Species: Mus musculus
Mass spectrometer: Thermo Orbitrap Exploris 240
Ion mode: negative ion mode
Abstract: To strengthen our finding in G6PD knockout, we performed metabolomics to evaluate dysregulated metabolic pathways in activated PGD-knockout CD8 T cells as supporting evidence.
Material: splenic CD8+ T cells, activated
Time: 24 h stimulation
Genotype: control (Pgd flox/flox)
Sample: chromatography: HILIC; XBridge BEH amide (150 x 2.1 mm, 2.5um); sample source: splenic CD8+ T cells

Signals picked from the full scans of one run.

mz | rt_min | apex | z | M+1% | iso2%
387.044 | 15.65 | 1.8e5 | - | - | -
635.964 | 15.65 | 1.6e5 | - | - | -
76.256 | 15.65 | 1.2e5 | - | - | -
541.966 | 15.65 | 1.2e5 | - | - | -
986.011 | 15.65 | 1.1e5 | - | - | -
770.977 | 15.65 | 1.1e5 | - | - | -
582.968 | 15.65 | 1.0e5 | - | - | -
635.041 | 15.65 | 1.0e5 | - | - | -
730.477 | 15.65 | 9.7e4 | - | - | -
727.020 | 15.65 | 9.0e4 | - | - | -
938.948 | 15.65 | 8.2e4 | - | - | -
696.961 | 15.65 | 8.0e4 | - | - | -
751.982 | 15.65 | 7.1e4 | - | - | -
720.951 | 15.67 | 5.9e5 | - | - | -
305.035 | 15.67 | 3.6e5 | - | - | -
223.027 | 15.67 | 2.5e5 | - | - | -
387.041 | 15.67 | 2.4e5 | - | - | -
575.495 | 15.67 | 2.1e5 | - | - | -
553.012 | 15.67 | 1.9e5 | - | - | -
305.038 | 15.67 | 1.5e5 | - | - | -
804.464 | 15.67 | 1.4e5 | 2 | 63 | -
904.985 | 15.67 | 1.2e5 | - | - | -
469.051 | 15.67 | 1.1e5 | - | - | -
537.450 | 15.67 | 1.1e5 | - | - | -
223.029 | 15.67 | 1.1e5 | - | - | -
563.956 | 15.67 | 1.0e5 | - | - | -
478.974 | 15.67 | 9.1e4 | - | - | -
480.963 | 15.67 | 8.8e4 | - | - | -
469.046 | 15.67 | 8.7e4 | - | - | -
792.983 | 15.67 | 8.0e4 | - | - | -
308.031 | 15.67 | 7.8e4 | - | - | -
787.423 | 15.67 | 7.5e4 | 2 | 138 | -
504.478 | 15.67 | 6.8e4 | - | - | -
961.050 | 15.67 | 5.6e4 | - | - | -
926.968 | 15.68 | 6.1e5 | 1 | 33 | 11
721.960 | 15.68 | 6.0e5 | - | - | -
704.920 | 15.68 | 5.4e5 | - | - | -
903.007 | 15.68 | 5.4e5 | 1 | 33 | 12
786.923 | 15.68 | 5.1e5 | 1 | 20 | -
569.934 | 15.68 | 2.9e5 | - | - | -
546.474 | 15.68 | 2.9e5 | 2 | 60 | -
566.471 | 15.68 | 2.5e5 | 2 | 49 | -
648.474 | 15.68 | 2.4e5 | - | - | -
741.956 | 15.68 | 2.3e5 | 2 | 54 | -
822.983 | 15.68 | 2.0e5 | - | - | -
792.483 | 15.68 | 1.8e5 | - | - | -
676.993 | 15.68 | 1.7e5 | - | - | -
879.046 | 15.68 | 1.6e5 | - | - | -
712.935 | 15.68 | 1.4e5 | - | - | -
794.938 | 15.68 | 1.3e5 | - | - | -
603.972 | 15.68 | 1.3e5 | - | - | -
615.952 | 15.68 | 1.2e5 | - | - | -
484.466 | 15.68 | 1.1e5 | - | - | -
513.488 | 15.68 | 1.1e5 | - | - | -
673.029 | 15.68 | 9.8e4 | - | - | -
422.992 | 15.68 | 8.5e4 | - | - | -
927.468 | 15.68 | 7.6e4 | - | - | -
942.999 | 15.68 | 7.5e4 | - | - | -
623.969 | 15.68 | 6.8e4 | - | - | -
459.962 | 15.68 | 6.8e4 | - | - | -
75.663 | 15.68 | 6.7e4 | - | - | -
128.005 | 15.68 | 6.4e4 | - | - | -
87.009 | 15.68 | 6.4e4 | - | - | -
623.919 | 15.68 | 6.2e4 | - | - | -
82.112 | 15.68 | 5.6e4 | - | - | -
587.476 | 15.70 | 4.7e5 | 2 | 42 | -
618.951 | 15.70 | 4.1e5 | - | - | -
868.926 | 15.70 | 4.1e5 | - | - | -
750.981 | 15.70 | 3.8e5 | 2 | 50 | -
658.976 | 15.70 | 3.6e5 | - | - | -
860.996 | 15.70 | 3.5e5 | 1 | 33 | -
635.992 | 15.70 | 3.4e5 | 2 | 39 | -
659.953 | 15.70 | 3.3e5 | 2 | 46 | -
774.943 | 15.70 | 2.8e5 | - | - | -
657.498 | 15.70 | 2.8e5 | - | - | -
950.929 | 15.70 | 2.8e5 | 1 | 35 | -
599.456 | 15.70 | 2.5e5 | - | - | -
698.500 | 15.70 | 2.2e5 | 2 | 50 | -
966.961 | 15.70 | 2.2e5 | 1 | 42 | -
763.462 | 15.70 | 2.0e5 | 2 | 143 | -
832.984 | 15.70 | 1.9e5 | - | - | -
908.919 | 15.70 | 1.6e5 | 1 | 51 | -
82.004 | 15.70 | 1.5e5 | - | - | -
671.934 | 15.70 | 1.4e5 | - | - | -
73.000 | 15.70 | 1.3e5 | - | - | -
578.451 | 15.70 | 1.3e5 | - | - | -
873.986 | 15.70 | 1.2e5 | 2 | 70 | -
537.017 | 15.70 | 1.1e5 | - | - | -
70.338 | 15.70 | 1.1e5 | - | - | -
845.465 | 15.70 | 1.0e5 | - | - | -
183.014 | 15.70 | 9.7e4 | - | - | -
534.987 | 15.70 | 9.5e4 | - | - | -
833.485 | 15.70 | 9.4e4 | - | - | -
697.957 | 15.70 | 7.7e4 | - | - | -
768.022 | 15.70 | 6.6e4 | - | - | -
709.979 | 15.72 | 6.1e5 | 2 | 48 | -
594.990 | 15.72 | 5.0e5 | 2 | 51 | -
884.958 | 15.72 | 5.0e5 | 1 | 38 | -
797.042 | 15.72 | 4.9e5 | 1 | 22 | -
291.008 | 15.72 | 3.2e5 | - | - | -
729.976 | 15.72 | 2.5e5 | - | - | -
985.010 | 15.72 | 2.4e5 | - | - | -
554.490 | 15.72 | 2.3e5 | 2 | 55 | -
897.947 | 15.72 | 2.0e5 | - | - | -
470.024 | 15.72 | 2.0e5 | - | - | -
739.502 | 15.72 | 1.8e5 | - | - | -
753.937 | 15.72 | 1.7e5 | - | - | -
689.476 | 15.72 | 1.7e5 | - | - | -
780.503 | 15.72 | 1.1e5 | 2 | 98 | -
471.985 | 15.72 | 1.0e5 | - | - | -
914.987 | 15.72 | 9.6e4 | - | - | -
512.945 | 15.72 | 9.5e4 | - | - | -
365.963 | 15.72 | 8.8e4 | - | - | -
500.964 | 15.72 | 8.4e4 | - | - | -
821.505 | 15.72 | 7.1e4 | - | - | -
86.255 | 15.72 | 4.7e4 | - | - | -
658.001 | 15.73 | 5.3e5 | - | - | -
688.974 | 15.73 | 4.8e5 | - | - | -
512.987 | 15.73 | 4.4e5 | - | - | -
388.020 | 15.73 | 3.3e5 | - | - | -
791.983 | 15.73 | 2.9e5 | - | - | -
528.967 | 15.73 | 2.8e5 | - | - | -
651.937 | 15.73 | 2.7e5 | - | - | -
681.459 | 15.73 | 2.6e5 | - | - | -
494.995 | 15.73 | 2.5e5 | - | - | -
722.460 | 15.73 | 2.4e5 | - | - | -
815.944 | 15.73 | 2.3e5 | 2 | 49 | -
455.013 | 15.73 | 1.9e5 | - | - | -
265.017 | 15.73 | 1.6e5 | - | - | -
494.969 | 15.73 | 1.6e5 | - | - | -
663.917 | 15.73 | 1.4e5 | - | - | -
745.921 | 15.73 | 1.3e5 | - | - | -
682.963 | 15.73 | 1.0e5 | - | - | -
886.467 | 15.73 | 9.2e4 | - | - | -
586.932 | 15.73 | 9.0e4 | - | - | -
835.942 | 15.73 | 8.2e4 | - | - | -
939.450 | 15.73 | 7.8e4 | - | - | -
828.425 | 15.73 | 5.8e4 | - | - | -
241.031 | 15.73 | 5.5e4 | - | - | -
495.006 | 15.73 | 5.4e4 | - | - | -
141.023 | 15.75 | 5.2e5 | - | - | -
483.965 | 15.75 | 4.9e5 | - | - | -
347.018 | 15.75 | 2.8e5 | - | - | -
610.936 | 15.75 | 2.7e5 | 2 | 45 | -
468.945 | 15.75 | 2.6e5 | - | - | -
574.950 | 15.75 | 1.5e5 | - | - | -
734.441 | 15.75 | 1.5e5 | - | - | -
330.989 | 15.75 | 1.4e5 | - | - | -
782.958 | 15.75 | 1.3e5 | - | - | -
562.969 | 15.75 | 1.3e5 | - | - | -
166.984 | 15.75 | 1.2e5 | - | - | -
345.028 | 15.75 | 1.2e5 | - | - | -
714.955 | 15.75 | 1.2e5 | - | - | -
581.914 | 15.75 | 1.1e5 | - | - | -
521.966 | 15.75 | 9.1e4 | - | - | -
705.923 | 15.75 | 8.5e4 | - | - | -
314.969 | 15.75 | 8.5e4 | - | - | -
370.980 | 15.75 | 7.3e4 | - | - | -
451.974 | 15.75 | 6.7e4 | - | - | -
545.930 | 15.75 | 5.4e4 | - | - | -
692.939 | 15.76 | 3.0e5 | 2 | 49 | -
475.950 | 15.76 | 2.7e5 | - | - | -
346.009 | 15.76 | 2.2e5 | - | - | -
550.949 | 15.76 | 1.9e5 | - | - | -
411.981 | 15.76 | 1.7e5 | - | - | -
122.022 | 15.76 | 1.3e5 | - | - | -
610.970 | 15.76 | 1.3e5 | - | - | -
224.016 | 15.76 | 1.1e5 | - | - | -
590.942 | 15.76 | 8.5e4 | - | - | -
696.932 | 15.76 | 7.0e4 | - | - | -
734.930 | 15.76 | 6.6e4 | - | - | -
622.916 | 15.78 | 5.3e5 | - | - | -
141.025 | 15.78 | 3.0e5 | - | - | -
662.909 | 15.78 | 2.3e5 | - | - | -
528.932 | 15.78 | 2.1e5 | - | - | -
442.963 | 15.78 | 1.6e5 | - | - | -
589.930 | 15.78 | 1.5e5 | - | - | -
728.881 | 15.78 | 1.3e5 | - | - | -
342.977 | 15.78 | 7.7e4 | - | - | -
641.091 | 15.78 | 7.3e4 | - | - | -
263.003 | 15.78 | 6.7e4 | - | - | -
654.922 | 15.78 | 6.0e4 | - | - | -
574.911 | 15.78 | 5.7e4 | - | - | -
172.958 | 15.79 | 3.2e5 | - | - | -
540.913 | 15.79 | 2.8e5 | - | - | -
386.942 | 15.79 | 2.4e5 | - | - | -
580.906 | 15.79 | 1.6e5 | - | - | -
487.930 | 15.79 | 1.6e5 | - | - | -
646.878 | 15.79 | 1.5e5 | - | - | -
564.874 | 15.79 | 1.3e5 | - | - | -
686.870 | 15.79 | 9.3e4 | - | - | -
507.927 | 15.79 | 9.3e4 | - | - | -
446.928 | 15.79 | 7.9e4 | - | - | -
426.934 | 15.79 | 6.5e4 | - | - | -
470.924 | 15.79 | 6.1e4 | - | - | -
242.965 | 15.79 | 5.4e4 | - | - | -
492.907 | 15.79 | 5.2e4 | - | - | -
139.038 | 15.79 | 5.0e4 | - | - | -
196.994 | 15.81 | 5.8e5 | - | - | -
474.940 | 15.81 | 2.9e5 | - | - | -
154.947 | 15.81 | 2.9e5 | - | - | -
458.909 | 15.81 | 2.3e5 | - | - | -
232.979 | 15.81 | 1.3e5 | - | - | -
482.870 | 15.81 | 9.7e4 | - | - | -
141.004 | 15.81 | 9.7e4 | - | - | -
388.921 | 15.81 | 8.9e4 | - | - | -
173.957 | 15.81 | 7.9e4 | - | - | -
369.971 | 15.81 | 7.8e4 | - | - | -
518.931 | 15.81 | 6.3e4 | - | - | -
103.957 | 15.81 | 6.3e4 | - | - | -
604.867 | 15.81 | 6.2e4 | - | - | -
149.945 | 15.81 | 6.1e4 | - | - | -
425.923 | 15.81 | 5.6e4 | - | - | -
245.997 | 15.81 | 3.9e4 | - | - | -
310.935 | 15.82 | 5.5e5 | - | - | -
78.959 | 15.82 | 4.5e5 | - | - | -
392.937 | 15.82 | 3.8e5 | - | - | -
304.940 | 15.82 | 2.2e5 | - | - | -
76.970 | 15.82 | 1.8e5 | - | - | -
116.929 | 15.82 | 1.6e5 | - | - | -
329.980 | 15.82 | 1.1e5 | - | - | -
354.923 | 15.82 | 1.0e5 | - | - | -
384.949 | 15.82 | 1.0e5 | - | - | -
436.927 | 15.82 | 9.0e4 | - | - | -
416.898 | 15.82 | 8.9e4 | - | - | -
498.902 | 15.82 | 8.6e4 | - | - | -
410.903 | 15.82 | 7.8e4 | - | - | -
368.918 | 15.82 | 7.7e4 | - | - | -
280.969 | 15.82 | 6.0e4 | - | - | -
113.022 | 15.82 | 5.7e4 | - | - | -
588.835 | 15.82 | 5.7e4 | - | - | -
75.009 | 15.82 | 4.8e4 | - | - | -
344.931 | 15.82 | 4.3e4 | - | - | -
342.894 | 15.82 | 4.2e4 | - | - | -
185.155 | 15.82 | 3.6e4 | - | - | -
247.976 | 15.82 | 3.4e4 | - | - | -
527.970 | 15.82 | 3.4e4 | - | - | -
287.969 | 15.82 | 3.3e4 | - | - | -
429.888 | 15.82 | 3.0e4 | - | - | -
388.886 | 15.82 | 2.9e4 | - | - | -
424.898 | 15.82 | 2.6e4 | - | - | -
228.932 | 15.84 | 5.7e5 | - | - | -
200.955 | 15.84 | 3.5e5 | - | - | -
294.904 | 15.84 | 3.3e5 | - | - | -
262.955 | 15.84 | 2.6e5 | - | - | -
240.947 | 15.84 | 2.2e5 | - | - | -
376.905 | 15.84 | 2.1e5 | - | - | -
162.960 | 15.84 | 2.1e5 | - | - | -
144.975 | 15.84 | 2.0e5 | - | - | -
400.867 | 15.84 | 1.5e5 | - | - | -
334.896 | 15.84 | 1.3e5 | - | - | -
220.945 | 15.84 | 1.3e5 | - | - | -
286.916 | 15.84 | 1.2e5 | - | - | -
302.948 | 15.84 | 1.1e5 | - | - | -
306.919 | 15.84 | 9.4e4 | - | - | -
272.922 | 15.84 | 8.3e4 | - | - | -
198.966 | 15.84 | 8.3e4 | - | - | -
206.950 | 15.84 | 7.4e4 | - | - | -
506.832 | 15.84 | 5.8e4 | - | - | -
278.932 | 15.84 | 5.1e4 | - | - | -
326.909 | 15.84 | 4.9e4 | - | - | -
164.978 | 15.84 | 4.3e4 | - | - | -
612.797 | 15.84 | 4.2e4 | - | - | -
346.910 | 15.84 | 4.2e4 | - | - | -
440.860 | 15.84 | 3.9e4 | - | - | -
484.850 | 15.84 | 3.8e4 | - | - | -
330.880 | 15.84 | 3.6e4 | - | - | -
262.929 | 15.84 | 3.5e4 | - | - | -
160.962 | 15.84 | 3.5e4 | - | - | -
320.914 | 15.84 | 3.2e4 | - | - | -
223.002 | 15.84 | 3.0e4 | - | - | -
312.914 | 15.84 | 2.9e4 | - | - | -
378.885 | 15.84 | 2.6e4 | - | - | -
298.932 | 15.86 | 8.2e4 | - | - | -
134.973 | 15.86 | 6.7e4 | - | - | -
347.884 | 15.86 | 6.4e4 | - | - | -
264.908 | 15.86 | 5.8e4 | - | - | -
244.906 | 15.86 | 5.5e4 | - | - | -
182.989 | 15.86 | 4.0e4 | - | - | -
356.902 | 15.86 | 4.0e4 | - | - | -
196.983 | 15.86 | 3.9e4 | - | - | -
310.878 | 15.86 | 3.7e4 | - | - | -
125.900 | 15.86 | 3.7e4 | - | - | -
370.871 | 15.86 | 3.1e4 | - | - | -
122.968 | 15.86 | 3.0e4 | - | - | -
389.876 | 15.86 | 2.6e4 | - | - | -
100.986 | 15.88 | 3.1e5 | - | - | -
123.902 | 15.88 | 2.5e5 | - | - | -
204.913 | 15.88 | 1.2e5 | - | - | -
224.916 | 15.88 | 9.5e4 | - | - | -
436.844 | 15.88 | 3.6e4 | - | - | -
254.961 | 15.88 | 3.5e4 | - | - | -
505.989 | 15.90 | 5.2e4 | 1 | 29 | -
136.962 | 15.90 | 3.2e4 | - | - | -
112.986 | 15.92 | 1.8e5 | - | - | -
194.906 | 15.92 | 1.5e5 | - | - | -
242.080 | 15.92 | 3.7e4 | - | - | -
96.968 | 15.92 | 3.6e4 | - | - | -
338.987 | 15.95 | 8.2e4 | - | - | -
114.936 | 15.98 | 9.6e4 | - | - | -
118.952 | 15.98 | 3.6e4 | - | - | -
133.014 | 16.00 | 1.7e5 | - | - | -
174.947 | 16.00 | 1.5e5 | - | - | -
96.972 | 16.00 | 3.9e4 | - | - | -
125.900 | 16.06 | 1.1e5 | - | - | -
260.893 | 16.06 | 5.5e4 | - | - | -
238.911 | 16.09 | 5.1e4 | - | - | -
99.006 | 16.12 | 5.9e5 | - | - | -
178.973 | 16.12 | 5.7e5 | - | - | -
174.947 | 16.12 | 1.9e5 | - | - | -
116.935 | 16.12 | 3.7e4 | - | - | -
198.918 | 16.14 | 5.4e4 | - | - | -
191.020 | 16.17 | 3.6e5 | - | - | -
133.014 | 16.17 | 2.1e5 | - | - | -
78.959 | 16.23 | 3.0e5 | - | - | -
314.906 | 16.23 | 4.2e4 | - | - | -
174.947 | 16.26 | 2.3e5 | - | - | -
216.929 | 16.26 | 1.2e5 | - | - | -
336.888 | 16.26 | 4.1e4 | - | - | -
99.006 | 16.32 | 3.6e5 | - | - | -
155.002 | 16.32 | 3.4e5 | - | - | -
78.959 | 16.32 | 3.0e5 | - | - | -
194.906 | 16.32 | 2.1e5 | - | - | -
171.075 | 16.32 | 1.4e5 | 1 | 4 | -
176.936 | 16.32 | 1.3e5 | - | - | -
213.086 | 16.34 | 2.5e5 | 1 | 6 | -
285.155 | 16.34 | 1.3e5 | 1 | 8 | -
370.999 | 16.34 | 4.6e4 | - | - | -
215.065 | 16.34 | 4.5e4 | - | - | -
333.045 | 16.34 | 3.2e4 | - | - | -
253.078 | 16.34 | 2.9e4 | - | - | -
99.006 | 16.36 | 3.1e5 | - | - | -
251.042 | 16.36 | 2.2e5 | 1 | 5 | -
123.902 | 16.36 | 1.6e5 | - | - | -
229.060 | 16.36 | 6.6e4 | - | - | -
227.071 | 16.36 | 5.0e4 | - | - | -
305.048 | 16.39 | 1.7e5 | 1 | 2 | 17
119.017 | 16.41 | 2.6e5 | - | - | -
155.002 | 16.44 | 3.7e5 | - | - | -
194.906 | 16.44 | 3.4e5 | - | - | -
174.947 | 16.44 | 2.5e5 | - | - | -
196.994 | 16.44 | 1.8e5 | - | - | -
154.948 | 16.63 | 1.2e5 | - | - | -
174.954 | 16.63 | 4.9e4 | - | - | -
196.994 | 16.66 | 1.9e5 | - | - | -
179.038 | 16.66 | 1.1e5 | - | - | -
234.914 | 16.84 | 2.2e5 | - | - | -
195.906 | 16.87 | 1.1e5 | - | - | -
235.954 | 16.87 | 5.2e4 | - | - | -
131.083 | 16.93 | 2.5e5 | - | - | -
174.947 | 16.96 | 6.0e5 | - | - | -
234.914 | 16.96 | 2.8e5 | - | - | -
196.895 | 16.96 | 4.9e4 | - | - | -
173.105 | 16.99 | 5.6e5 | - | - | -
133.014 | 16.99 | 2.1e5 | - | - | -
130.088 | 17.03 | 4.5e5 | - | - | -
121.030 | 17.03 | 2.9e5 | - | - | -
101.025 | 17.03 | 1.7e5 | - | - | -
116.072 | 17.03 | 1.5e5 | - | - | -
112.986 | 17.03 | 1.5e5 | - | - | -
103.040 | 17.03 | 8.6e4 | - | - | -
128.035 | 17.03 | 4.8e4 | - | - | -
89.026 | 17.03 | 3.5e4 | - | - | -
127.001 | 17.03 | 3.4e4 | - | - | -
88.040 | 17.06 | 3.6e4 | - | - | -
78.959 | 17.08 | 1.6e5 | - | - | -
154.062 | 17.08 | 1.1e5 | - | - | -
255.108 | 17.08 | 1.0e5 | 1 | 6 | 4
271.082 | 17.08 | 8.8e4 | 1 | 7 | -
174.954 | 17.08 | 6.2e4 | - | - | -
195.086 | 17.08 | 6.2e4 | - | - | -
293.064 | 17.08 | 6.2e4 | - | - | -
156.078 | 17.08 | 5.6e4 | - | - | -
210.932 | 17.08 | 3.4e4 | - | - | -
112.986 | 17.12 | 1.7e5 | - | - | -
154.948 | 17.12 | 1.7e5 | - | - | -
179.038 | 17.12 | 1.2e5 | - | - | -
145.098 | 17.15 | 3.6e5 | 1 | 8 | -
196.994 | 17.15 | 2.5e5 | 1 | 2 | -
123.902 | 17.15 | 1.4e5 | - | - | -
99.006 | 17.17 | 1.6e5 | - | - | -
155.002 | 17.19 | 4.5e5 | - | - | -
179.038 | 17.19 | 1.3e5 | - | - | -
319.064 | 17.19 | 1.1e5 | - | - | -
265.057 | 17.19 | 4.0e4 | - | - | -
221.031 | 17.19 | 3.4e4 | - | - | -
174.947 | 17.21 | 4.4e5 | - | - | -
227.101 | 17.21 | 6.4e4 | - | - | -
146.046 | 17.26 | 5.1e4 | - | - | -
119.017 | 17.28 | 2.3e5 | - | - | -
132.030 | 17.28 | 1.1e5 | - | - | -
208.935 | 17.28 | 1.0e5 | - | - | -
123.902 | 17.33 | 1.4e5 | - | - | -
270.003 | 17.33 | 5.0e4 | - | - | -
99.006 | 17.35 | 1.5e5 | - | - | -
173.046 | 17.35 | 3.8e4 | - | - | -
178.973 | 17.38 | 1.8e5 | - | - | -
192.023 | 17.65 | 1.1e5 | - | - | -
193.026 | 17.70 | 4.6e4 | - | - | -
111.009 | 17.83 | 1.5e5 | - | - | -
